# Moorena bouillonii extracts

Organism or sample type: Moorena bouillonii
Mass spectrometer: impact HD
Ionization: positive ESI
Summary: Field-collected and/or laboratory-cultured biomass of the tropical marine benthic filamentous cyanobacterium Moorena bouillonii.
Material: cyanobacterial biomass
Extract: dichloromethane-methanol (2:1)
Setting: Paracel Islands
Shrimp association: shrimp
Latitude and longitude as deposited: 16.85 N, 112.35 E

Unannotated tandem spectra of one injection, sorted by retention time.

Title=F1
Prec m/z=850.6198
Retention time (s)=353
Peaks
100.0836 = 59
142.0983 = 66
156.1152 = 26
197.0633 = 36
199.0781 = 56
210.1316 = 270
211.1352 = 54
224.1484 = 999
225.1520 = 149
312.1703 = 60
326.1858 = 261
327.1896 = 62
337.2275 = 134
338.2314 = 27
550.3735 = 41
578.4044 = 180
579.4066 = 41
580.4031 = 50
$$$$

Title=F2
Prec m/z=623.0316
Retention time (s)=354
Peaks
289.9304 = 64
290.9162 = 35
331.9447 = 99
351.9507 = 55
373.9563 = 38
393.9637 = 182
413.9705 = 101
415.9668 = 99
455.9832 = 142
457.9801 = 48
475.9906 = 181
477.9848 = 314
540.0038 = 803
541.0055 = 92
558.0154 = 260
623.0312 = 999
$$$$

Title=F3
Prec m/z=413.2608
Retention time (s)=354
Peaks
95.0561 = 39
97.0707 = 25
119.0587 = 44
145.0742 = 40
170.9852 = 104
188.9963 = 368
189.9987 = 29
301.1300 = 572
302.1352 = 124
338.3331 = 61
411.2542 = 31
411.3374 = 55
413.2608 = 999
$$$$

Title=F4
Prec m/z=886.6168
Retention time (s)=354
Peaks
142.0987 = 15
210.1316 = 151
211.1352 = 13
224.1480 = 127
262.1282 = 58
312.1690 = 20
352.1648 = 27
376.2013 = 22
479.2696 = 31
489.2913 = 32
616.3937 = 105
617.3938 = 40
618.3824 = 14
632.3897 = 27
646.4274 = 13
759.5144 = 20
884.6015 = 59
886.6166 = 999
$$$$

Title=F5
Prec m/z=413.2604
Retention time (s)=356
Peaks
88.0806 = 13
95.0564 = 12
119.0577 = 25
121.0774 = 15
145.0761 = 21
170.9849 = 48
175.1278 = 11
188.9966 = 220
189.9998 = 18
191.0024 = 11
301.1293 = 564
302.1349 = 112
338.3322 = 20
413.2596 = 999
$$$$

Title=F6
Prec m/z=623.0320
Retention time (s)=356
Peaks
269.9237 = 37
287.9364 = 37
289.9318 = 47
331.9443 = 92
333.9404 = 36
351.9507 = 71
353.9471 = 36
393.9644 = 166
413.9709 = 84
415.9667 = 102
455.9832 = 146
457.9802 = 57
475.9904 = 162
477.9856 = 291
540.0042 = 801
541.0086 = 89
558.0157 = 259
623.0318 = 999
$$$$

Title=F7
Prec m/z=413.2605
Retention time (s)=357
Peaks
145.0776 = 15
170.9839 = 96
188.9957 = 179
189.9993 = 35
301.1291 = 585
302.1328 = 115
303.1407 = 12
338.3297 = 16
413.2597 = 999
$$$$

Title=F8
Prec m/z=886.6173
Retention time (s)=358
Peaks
156.1161 = 15
210.1316 = 133
211.1353 = 15
224.1486 = 55
262.1276 = 56
312.1701 = 17
352.1664 = 16
376.2027 = 29
413.2609 = 22
479.2711 = 29
489.2889 = 37
495.2967 = 38
616.3945 = 101
617.3967 = 38
632.3871 = 51
633.3882 = 18
884.6012 = 33
886.6169 = 999
$$$$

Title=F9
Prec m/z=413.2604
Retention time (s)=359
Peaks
170.9840 = 81
188.9968 = 296
190.0004 = 25
301.1295 = 581
302.1331 = 145
303.1344 = 23
319.1405 = 12
338.3307 = 21
394.3917 = 12
413.2599 = 999
$$$$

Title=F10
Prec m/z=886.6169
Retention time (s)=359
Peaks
210.1313 = 141
211.1346 = 14
224.1481 = 50
262.1275 = 56
312.1701 = 18
352.1635 = 20
376.2013 = 25
413.2624 = 20
479.2693 = 34
489.2904 = 41
495.2948 = 46
616.3934 = 101
617.3983 = 38
632.3885 = 94
633.3918 = 35
759.5190 = 13
884.6002 = 36
886.6166 = 999
$$$$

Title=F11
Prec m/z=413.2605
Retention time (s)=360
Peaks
130.1323 = 44
133.0749 = 55
151.1243 = 52
159.0980 = 45
170.9845 = 97
184.1529 = 50
188.9977 = 364
301.1300 = 611
302.1313 = 84
338.3290 = 106
394.4005 = 48
410.3293 = 61
413.2610 = 999
$$$$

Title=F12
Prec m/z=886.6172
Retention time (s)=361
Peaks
156.1162 = 14
210.1314 = 114
211.1342 = 13
224.1476 = 48
262.1272 = 59
312.1709 = 16
352.1657 = 22
376.2027 = 24
479.2714 = 24
489.2896 = 37
490.2952 = 11
616.3925 = 92
617.3972 = 40
632.3889 = 114
633.3912 = 34
759.5197 = 10
884.5995 = 32
886.6174 = 999
$$$$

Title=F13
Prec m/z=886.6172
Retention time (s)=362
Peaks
156.1159 = 14
210.1315 = 127
224.1487 = 68
262.1285 = 64
312.1706 = 23
352.1661 = 26
362.1866 = 18
376.2040 = 26
479.2686 = 40
489.2905 = 49
490.2925 = 15
616.3934 = 122
617.3997 = 36
632.3880 = 114
633.3925 = 35
759.5140 = 15
884.5977 = 33
886.6172 = 999
$$$$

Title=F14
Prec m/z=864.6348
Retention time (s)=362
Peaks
100.0828 = 29
156.1157 = 58
199.0784 = 54
210.1317 = 999
211.1344 = 132
224.1486 = 151
240.1444 = 37
312.1694 = 301
313.1726 = 54
319.2144 = 23
326.1852 = 29
337.2270 = 88
385.2638 = 53
564.3890 = 136
565.3901 = 61
566.3974 = 24
594.4144 = 21
861.6050 = 26
$$$$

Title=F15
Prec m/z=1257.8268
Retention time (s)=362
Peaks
142.0996 = 6
210.1311 = 38
211.1342 = 8
224.1467 = 78
225.1484 = 11
259.1534 = 8
580.3941 = 7
602.3762 = 12
616.3903 = 11
618.3817 = 10
632.3831 = 7
648.3613 = 5
664.4146 = 43
665.4200 = 13
678.4297 = 47
679.4313 = 12
1255.8430 = 8
1257.8263 = 999
$$$$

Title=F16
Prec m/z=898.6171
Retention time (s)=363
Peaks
142.0996 = 22
210.1317 = 144
211.1359 = 25
224.1487 = 208
225.1501 = 29
248.1114 = 51
326.1876 = 25
362.1864 = 27
366.1794 = 42
447.2784 = 21
479.2676 = 62
489.2896 = 54
602.3763 = 163
603.3799 = 56
618.3694 = 23
632.3909 = 27
896.6003 = 37
898.6155 = 999
$$$$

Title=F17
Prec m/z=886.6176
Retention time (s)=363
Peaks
142.0987 = 15
156.1166 = 22
210.1317 = 157
211.1355 = 16
224.1480 = 81
262.1277 = 66
312.1696 = 18
352.1650 = 31
362.1864 = 18
376.2022 = 27
479.2708 = 29
489.2915 = 36
616.3932 = 112
617.3982 = 40
632.3885 = 79
633.3944 = 20
884.6003 = 45
886.6166 = 999
$$$$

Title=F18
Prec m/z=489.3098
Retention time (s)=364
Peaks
189.0130 = 28
265.0493 = 419
266.0526 = 59
321.1146 = 794
322.1185 = 140
377.1800 = 999
378.1842 = 240
379.1861 = 32
433.2457 = 165
434.2526 = 47
489.3114 = 25
$$$$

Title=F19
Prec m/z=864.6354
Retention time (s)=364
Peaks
100.0830 = 64
155.0476 = 46
156.1161 = 70
183.0454 = 32
210.1315 = 999
211.1349 = 144
224.1481 = 194
312.1702 = 276
313.1736 = 67
319.2177 = 44
326.1874 = 35
337.2283 = 215
338.2312 = 49
339.2441 = 41
385.2635 = 46
564.3883 = 385
565.3909 = 138
566.3997 = 69
$$$$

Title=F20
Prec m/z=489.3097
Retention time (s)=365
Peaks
147.0935 = 24
265.0489 = 440
266.0525 = 65
321.1150 = 777
322.1183 = 150
323.1203 = 22
377.1797 = 999
378.1836 = 249
379.1863 = 32
433.2451 = 173
434.2494 = 55
$$$$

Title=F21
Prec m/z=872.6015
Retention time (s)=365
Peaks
210.1307 = 51
224.1481 = 210
225.1520 = 27
248.1109 = 38
326.1857 = 32
362.1839 = 31
366.1819 = 34
479.2686 = 48
489.2928 = 35
602.3770 = 150
603.3808 = 53
616.3934 = 21
618.3776 = 39
619.3769 = 17
731.4855 = 18
800.5424 = 24
870.5845 = 108
872.6012 = 999
$$$$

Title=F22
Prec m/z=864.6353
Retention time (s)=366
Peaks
100.0833 = 95
155.0480 = 66
156.1156 = 113
197.0620 = 63
199.0780 = 43
210.1313 = 999
211.1354 = 156
224.1483 = 216
312.1701 = 307
313.1726 = 50
319.2168 = 70
326.1864 = 44
337.2278 = 425
338.2306 = 92
339.2426 = 98
564.3874 = 593
565.3906 = 240
566.4003 = 145
$$$$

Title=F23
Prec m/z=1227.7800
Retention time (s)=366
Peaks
210.1316 = 66
211.1340 = 12
224.1483 = 53
225.1522 = 14
600.3566 = 8
616.3553 = 11
618.3714 = 38
619.3707 = 12
630.3692 = 14
632.3927 = 29
633.3911 = 15
634.3749 = 14
648.3802 = 13
1100.6901 = 8
1184.7355 = 15
1185.7227 = 8
1225.7968 = 23
1227.7770 = 999
$$$$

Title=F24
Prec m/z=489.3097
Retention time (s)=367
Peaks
147.0934 = 21
189.0124 = 30
265.0493 = 469
266.0529 = 60
321.1151 = 789
322.1183 = 144
377.1801 = 999
378.1836 = 263
379.1862 = 33
433.2451 = 166
434.2482 = 48
$$$$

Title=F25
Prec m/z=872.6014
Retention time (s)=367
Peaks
142.0991 = 19
210.1308 = 55
224.1485 = 279
225.1518 = 32
248.1113 = 34
326.1880 = 42
362.1879 = 25
366.1803 = 22
479.2671 = 43
489.2946 = 40
602.3779 = 134
603.3818 = 45
618.3721 = 52
731.4841 = 21
772.5135 = 28
800.5428 = 34
870.5844 = 91
872.6011 = 999
$$$$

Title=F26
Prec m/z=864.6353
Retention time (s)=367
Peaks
86.0654 = 77
100.0828 = 75
156.1163 = 143
169.0649 = 71
197.0624 = 121
210.1314 = 999
211.1350 = 124
224.1485 = 188
301.2059 = 62
312.1698 = 308
319.2162 = 109
337.2283 = 467
338.2312 = 124
339.2436 = 129
451.3009 = 57
564.3874 = 853
565.3911 = 306
566.4007 = 177
$$$$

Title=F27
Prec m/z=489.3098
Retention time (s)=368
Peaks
147.0934 = 25
189.0122 = 34
265.0489 = 445
266.0520 = 61
321.1152 = 767
322.1182 = 143
377.1803 = 999
378.1839 = 250
379.1875 = 34
433.2449 = 151
434.2484 = 50
$$$$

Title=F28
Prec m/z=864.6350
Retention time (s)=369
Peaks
86.0654 = 73
156.1159 = 172
169.0650 = 73
197.0627 = 139
210.1317 = 999
211.1353 = 150
224.1482 = 174
301.2040 = 57
312.1698 = 310
313.1729 = 61
319.2163 = 90
337.2285 = 509
338.2320 = 124
339.2425 = 171
451.3007 = 52
564.3880 = 775
565.3911 = 311
566.4008 = 217
$$$$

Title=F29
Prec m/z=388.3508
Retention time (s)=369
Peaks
79.0220 = 22
103.0249 = 29
105.0416 = 999
106.0451 = 62
122.0700 = 260
123.0747 = 20
284.2847 = 45
388.3494 = 463
$$$$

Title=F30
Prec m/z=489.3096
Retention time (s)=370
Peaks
147.0935 = 24
189.0122 = 31
265.0492 = 475
266.0522 = 63
321.1150 = 775
322.1183 = 139
377.1802 = 999
378.1838 = 241
379.1863 = 38
433.2445 = 145
434.2490 = 52
$$$$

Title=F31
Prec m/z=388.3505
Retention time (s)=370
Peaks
103.0257 = 25
105.0413 = 999
106.0451 = 96
122.0700 = 254
123.0726 = 24
284.2822 = 49
388.3501 = 436
$$$$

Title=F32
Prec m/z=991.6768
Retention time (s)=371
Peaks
210.1320 = 36
224.1476 = 31
248.1118 = 19
362.1852 = 18
363.1897 = 5
412.2751 = 13
433.2473 = 10
489.2963 = 22
490.2980 = 5
505.3481 = 7
602.3770 = 47
603.3801 = 14
878.5874 = 7
988.6803 = 15
989.6803 = 12
991.6754 = 999
$$$$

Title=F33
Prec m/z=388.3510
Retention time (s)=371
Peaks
103.0253 = 23
105.0414 = 999
106.0451 = 98
122.0700 = 227
284.2836 = 58
388.3506 = 387
$$$$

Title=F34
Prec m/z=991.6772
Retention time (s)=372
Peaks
210.1313 = 33
224.1485 = 29
248.1118 = 17
362.1862 = 14
412.2767 = 11
489.2885 = 18
602.3774 = 38
603.3792 = 12
988.6873 = 8
989.6943 = 8
991.6760 = 999
$$$$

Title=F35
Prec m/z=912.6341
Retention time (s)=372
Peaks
156.1162 = 28
210.1317 = 333
211.1350 = 75
224.1485 = 330
225.1509 = 38
262.1285 = 92
312.1689 = 34
352.1655 = 29
376.1997 = 45
419.2488 = 47
479.2696 = 64
489.2923 = 64
616.3922 = 172
617.3951 = 53
618.3730 = 271
619.3754 = 30
910.6147 = 85
912.6318 = 999
$$$$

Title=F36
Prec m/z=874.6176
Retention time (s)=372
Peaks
142.0984 = 45
172.0751 = 36
210.1309 = 176
224.1478 = 584
225.1504 = 77
326.1869 = 119
491.2957 = 36
602.3767 = 145
603.3802 = 58
618.3809 = 64
772.5112 = 76
773.5140 = 38
800.5388 = 62
801.5463 = 36
870.5861 = 44
871.5854 = 107
872.6008 = 999
874.6141 = 562
$$$$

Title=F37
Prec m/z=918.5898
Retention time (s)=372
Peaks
156.1167 = 21
210.1317 = 142
211.1342 = 28
224.1482 = 163
225.1525 = 26
419.2460 = 68
510.3882 = 20
562.3444 = 24
602.3763 = 30
618.3724 = 999
619.3756 = 340
620.3812 = 104
621.3865 = 23
625.2236 = 58
643.2324 = 53
914.6636 = 116
915.6599 = 123
916.6439 = 110
$$$$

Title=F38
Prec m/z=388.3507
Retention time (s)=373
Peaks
103.0261 = 22
105.0414 = 999
106.0448 = 91
122.0703 = 221
123.0733 = 20
284.2829 = 50
388.3500 = 390
$$$$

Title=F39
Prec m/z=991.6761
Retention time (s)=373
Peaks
210.1311 = 38
211.1339 = 6
224.1484 = 27
248.1115 = 17
362.1866 = 20
412.2747 = 13
474.2942 = 5
489.2902 = 18
602.3776 = 38
603.3820 = 14
632.3885 = 8
988.6827 = 10
989.6895 = 8
991.6755 = 999
$$$$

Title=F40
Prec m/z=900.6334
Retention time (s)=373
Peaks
142.0999 = 24
210.1316 = 142
211.1357 = 22
224.1485 = 202
225.1519 = 35
248.1111 = 41
362.1875 = 30
366.1797 = 40
419.2444 = 26
479.2707 = 48
489.2916 = 60
602.3782 = 149
603.3826 = 45
616.3949 = 26
620.3862 = 27
897.6033 = 24
898.6176 = 456
900.6333 = 999
$$$$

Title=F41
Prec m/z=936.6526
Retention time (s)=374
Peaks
142.0991 = 39
156.1168 = 50
210.1311 = 269
211.1334 = 37
224.1488 = 220
225.1500 = 32
248.1119 = 22
312.1721 = 17
357.2524 = 82
489.2923 = 35
602.3792 = 59
603.3790 = 21
616.3941 = 44
618.3751 = 25
932.6608 = 25
933.6610 = 52
934.6223 = 58
936.6536 = 999
$$$$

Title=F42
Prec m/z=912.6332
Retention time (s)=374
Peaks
156.1165 = 32
210.1315 = 308
211.1352 = 49
224.1486 = 307
225.1495 = 50
262.1295 = 83
312.1698 = 41
352.1649 = 35
376.2023 = 33
419.2469 = 46
479.2673 = 53
489.2913 = 61
616.3937 = 166
617.3982 = 50
618.3727 = 87
909.6210 = 34
910.6138 = 75
912.6326 = 999
$$$$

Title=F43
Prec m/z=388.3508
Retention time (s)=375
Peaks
103.0257 = 26
105.0413 = 999
106.0446 = 82
122.0702 = 189
284.2820 = 49
388.3504 = 293
$$$$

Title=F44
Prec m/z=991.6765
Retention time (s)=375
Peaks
210.1320 = 106
211.1348 = 24
224.1487 = 82
225.1519 = 14
248.1118 = 27
362.1861 = 17
363.1857 = 8
385.2632 = 12
412.2773 = 15
489.2971 = 17
602.3752 = 40
603.3800 = 18
616.3929 = 12
632.3903 = 19
888.5902 = 8
988.6884 = 23
989.6808 = 27
991.6755 = 999
$$$$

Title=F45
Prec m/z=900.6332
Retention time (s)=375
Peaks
156.1157 = 14
210.1313 = 92
211.1354 = 17
224.1487 = 105
225.1507 = 21
239.0743 = 16
248.1116 = 45
362.1863 = 29
366.1793 = 32
479.2696 = 38
480.2723 = 14
489.2907 = 32
602.3774 = 125
603.3818 = 49
616.3906 = 17
897.6100 = 29
898.6163 = 280
900.6328 = 999
$$$$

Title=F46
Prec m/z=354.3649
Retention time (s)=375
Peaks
88.0449 = 12
102.0622 = 13
144.1140 = 7
158.1314 = 16
172.1486 = 10
284.2825 = 318
285.2871 = 57
312.3140 = 7
354.3644 = 999
$$$$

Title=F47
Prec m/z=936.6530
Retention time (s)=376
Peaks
142.0984 = 78
156.1162 = 126
210.1314 = 581
211.1339 = 76
224.1480 = 438
225.1514 = 64
355.2552 = 27
357.2537 = 63
362.1862 = 27
602.3781 = 82
603.3824 = 31
616.3912 = 61
618.3712 = 63
632.3888 = 44
932.6551 = 83
933.6619 = 83
934.6197 = 112
936.6508 = 999
$$$$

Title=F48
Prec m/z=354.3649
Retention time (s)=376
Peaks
88.0447 = 20
102.0625 = 21
116.0800 = 8
144.1146 = 8
158.1318 = 17
172.1488 = 10
284.2826 = 360
285.2860 = 73
354.3645 = 999
$$$$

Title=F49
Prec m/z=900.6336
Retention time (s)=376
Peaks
100.0825 = 10
156.1159 = 13
210.1314 = 60
224.1485 = 89
225.1524 = 12
248.1120 = 42
362.1868 = 23
366.1830 = 24
479.2704 = 33
480.2735 = 13
489.2905 = 31
602.3779 = 119
603.3810 = 35
618.3709 = 13
620.3860 = 10
897.6039 = 20
898.6185 = 140
900.6328 = 999
$$$$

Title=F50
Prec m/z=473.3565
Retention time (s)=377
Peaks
107.0575 = 23
191.0854 = 200
193.1010 = 999
194.1043 = 111
195.1083 = 25
235.0790 = 289
236.0817 = 30
237.0940 = 89
470.3823 = 49
470.4356 = 92
471.3295 = 37
471.3746 = 40
471.4366 = 74
$$$$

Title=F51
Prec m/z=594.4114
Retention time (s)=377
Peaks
84.9961 = 36
100.0834 = 24
142.0978 = 35
152.0475 = 23
156.1167 = 34
171.0811 = 38
199.0787 = 22
210.1315 = 999
211.1352 = 125
224.1480 = 143
326.1872 = 67
591.3591 = 85
592.3597 = 56
$$$$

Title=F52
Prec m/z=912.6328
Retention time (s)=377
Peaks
210.1315 = 434
211.1339 = 88
224.1479 = 274
225.1518 = 59
262.1268 = 78
312.1691 = 59
352.1687 = 57
376.1994 = 31
419.2476 = 67
479.2709 = 69
489.2886 = 79
490.2943 = 33
616.3929 = 209
617.3970 = 57
618.3729 = 82
909.6217 = 37
910.6169 = 69
912.6331 = 999
$$$$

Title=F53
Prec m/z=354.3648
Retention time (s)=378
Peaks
88.0447 = 21
102.0627 = 18
116.0799 = 8
144.1149 = 9
158.1320 = 17
172.1488 = 10
284.2828 = 355
285.2864 = 67
354.3647 = 999
$$$$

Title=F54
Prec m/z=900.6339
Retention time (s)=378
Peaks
156.1160 = 11
210.1318 = 58
224.1485 = 69
239.0739 = 10
248.1116 = 41
362.1864 = 20
366.1807 = 23
479.2685 = 35
489.2910 = 28
490.2955 = 8
568.3840 = 12
602.3779 = 116
603.3816 = 39
618.3765 = 11
620.3915 = 8
897.6038 = 15
898.6170 = 67
900.6343 = 999
$$$$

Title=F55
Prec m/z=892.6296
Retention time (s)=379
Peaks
100.0831 = 35
156.1166 = 44
210.1315 = 895
211.1354 = 120
224.1483 = 208
225.1513 = 35
312.1708 = 220
313.1729 = 42
365.2599 = 43
385.2628 = 43
568.3822 = 82
592.4182 = 66
594.4123 = 37
602.3768 = 71
888.6308 = 103
889.6357 = 220
890.6320 = 85
892.6270 = 999
$$$$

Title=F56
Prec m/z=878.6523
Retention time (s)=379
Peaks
100.0826 = 41
142.0989 = 53
171.0810 = 23
199.0781 = 40
210.1318 = 152
224.1485 = 999
225.1512 = 132
298.1886 = 22
312.1717 = 25
326.1863 = 327
327.1897 = 57
365.2605 = 22
578.4054 = 30
580.3971 = 45
606.4388 = 30
875.6265 = 36
876.6025 = 25
$$$$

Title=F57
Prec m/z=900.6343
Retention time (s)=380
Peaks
156.1157 = 10
210.1313 = 55
224.1477 = 51
225.1534 = 9
248.1108 = 38
362.1873 = 30
366.1805 = 29
479.2675 = 36
489.2924 = 29
569.3830 = 12
602.3776 = 125
603.3805 = 33
618.3727 = 11
620.3868 = 10
759.5157 = 10
897.6049 = 10
898.6168 = 42
900.6337 = 999
$$$$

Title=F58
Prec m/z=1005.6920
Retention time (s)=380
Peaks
210.1314 = 52
211.1374 = 9
224.1483 = 49
225.1489 = 7
262.1288 = 24
376.2004 = 16
412.2754 = 16
474.2858 = 9
489.2911 = 33
490.2862 = 6
616.3950 = 38
617.3939 = 15
765.5079 = 7
878.5991 = 7
879.6016 = 6
1002.6979 = 12
1003.6771 = 8
1005.6915 = 999
$$$$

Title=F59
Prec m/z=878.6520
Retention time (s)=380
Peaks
100.0827 = 37
142.0993 = 44
199.0777 = 46
210.1313 = 141
211.1355 = 22
224.1485 = 999
225.1518 = 145
298.1887 = 23
312.1692 = 26
326.1868 = 300
327.1880 = 53
351.2461 = 20
365.2621 = 22
578.4028 = 27
580.4000 = 50
606.4393 = 41
875.6183 = 50
876.6210 = 31
$$$$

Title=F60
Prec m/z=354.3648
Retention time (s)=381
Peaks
88.0447 = 22
102.0627 = 20
116.0801 = 8
144.1146 = 9
158.1319 = 15
172.1490 = 9
284.2827 = 360
285.2865 = 70
354.3646 = 999
$$$$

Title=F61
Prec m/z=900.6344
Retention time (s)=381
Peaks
156.1156 = 10
210.1315 = 74
211.1332 = 10
224.1483 = 66
225.1499 = 11
248.1100 = 28
362.1883 = 31
366.1798 = 29
479.2686 = 40
489.2903 = 28
602.3770 = 116
603.3801 = 36
618.3708 = 14
620.3914 = 9
759.5184 = 11
897.6090 = 12
898.6181 = 39
900.6338 = 999
$$$$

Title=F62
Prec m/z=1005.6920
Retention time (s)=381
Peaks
210.1310 = 57
211.1345 = 7
224.1480 = 46
225.1513 = 9
262.1282 = 19
312.1727 = 6
376.2003 = 12
412.2747 = 21
413.2797 = 8
489.2901 = 29
616.3948 = 41
617.3969 = 17
651.4322 = 6
878.5912 = 10
1001.6882 = 7
1002.6779 = 9
1003.6760 = 11
1005.6913 = 999
$$$$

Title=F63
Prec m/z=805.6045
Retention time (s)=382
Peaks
133.0604 = 6
142.0994 = 9
156.1164 = 12
210.1318 = 64
211.1355 = 10
224.1483 = 92
225.1520 = 12
263.2213 = 7
279.2212 = 8
291.2182 = 12
354.3641 = 6
506.3802 = 6
532.3939 = 10
533.3973 = 7
802.5849 = 10
802.6508 = 6
803.5946 = 6
805.6050 = 999
$$$$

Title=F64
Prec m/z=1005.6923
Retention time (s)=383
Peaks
210.1316 = 51
211.1335 = 11
224.1485 = 57
225.1542 = 11
262.1274 = 23
263.1319 = 8
362.1865 = 9
376.2019 = 13
412.2768 = 19
474.2914 = 8
489.2911 = 35
490.2922 = 9
616.3939 = 46
617.3915 = 20
1001.6852 = 7
1002.6884 = 15
1003.6896 = 10
1005.6926 = 999
$$$$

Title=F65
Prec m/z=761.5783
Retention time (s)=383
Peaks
156.1156 = 6
210.1311 = 20
224.1475 = 15
758.6189 = 6
759.5585 = 5
761.5779 = 999
$$$$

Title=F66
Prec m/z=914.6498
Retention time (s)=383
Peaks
156.1158 = 22
210.1319 = 296
211.1351 = 67
224.1483 = 131
262.1278 = 74
312.1699 = 27
352.1640 = 27
376.2023 = 27
479.2707 = 35
489.2898 = 54
560.3763 = 21
616.3907 = 142
617.3952 = 55
618.3749 = 54
632.3872 = 25
911.6352 = 30
912.6326 = 414
914.6496 = 999
$$$$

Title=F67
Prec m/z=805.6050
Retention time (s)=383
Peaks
142.0988 = 22
156.1180 = 28
210.1312 = 156
211.1353 = 12
224.1483 = 234
225.1528 = 22
277.2036 = 16
279.2178 = 27
291.2176 = 20
504.3627 = 14
506.3801 = 53
507.3794 = 14
532.3989 = 21
534.4119 = 12
802.5957 = 13
803.5458 = 15
803.6063 = 14
805.6031 = 999
$$$$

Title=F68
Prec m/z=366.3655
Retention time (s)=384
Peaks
88.0455 = 21
102.0620 = 23
284.2826 = 999
285.2861 = 196
286.2908 = 22
366.3651 = 268
$$$$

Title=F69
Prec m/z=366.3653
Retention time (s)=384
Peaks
88.0450 = 23
102.0627 = 23
284.2827 = 999
285.2859 = 184
286.2891 = 24
366.3647 = 228
$$$$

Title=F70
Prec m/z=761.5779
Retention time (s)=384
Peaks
133.0613 = 5
142.0987 = 7
156.1149 = 9
210.1325 = 18
224.1497 = 13
761.5776 = 999
$$$$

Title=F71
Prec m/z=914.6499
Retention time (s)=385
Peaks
156.1162 = 17
210.1319 = 199
211.1347 = 40
224.1489 = 90
262.1274 = 65
312.1693 = 24
352.1638 = 31
376.2036 = 27
479.2686 = 37
489.2895 = 45
616.3938 = 116
617.3998 = 54
618.3760 = 45
632.3953 = 17
787.5500 = 15
911.6238 = 26
912.6331 = 244
914.6500 = 999
$$$$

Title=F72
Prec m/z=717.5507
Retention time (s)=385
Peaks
156.1172 = 5
210.1319 = 10
224.1487 = 7
403.1096 = 5
714.5990 = 5
717.5505 = 999
$$$$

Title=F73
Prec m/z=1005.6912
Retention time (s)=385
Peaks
156.1172 = 11
210.1319 = 112
211.1355 = 13
224.1484 = 87
262.1270 = 18
312.1716 = 10
385.2603 = 10
412.2747 = 27
489.2879 = 32
490.2928 = 9
602.3845 = 10
616.3968 = 43
617.3961 = 18
618.3765 = 10
1001.6732 = 14
1002.6893 = 21
1003.6810 = 21
1005.6917 = 999
$$$$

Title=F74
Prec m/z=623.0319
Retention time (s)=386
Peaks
269.9234 = 40
289.9308 = 65
291.9272 = 38
331.9448 = 101
351.9516 = 78
353.9466 = 38
373.9587 = 40
393.9636 = 198
413.9709 = 114
415.9673 = 129
455.9833 = 164
457.9798 = 63
475.9900 = 191
477.9860 = 324
540.0043 = 830
541.0056 = 92
558.0154 = 264
623.0317 = 999
$$$$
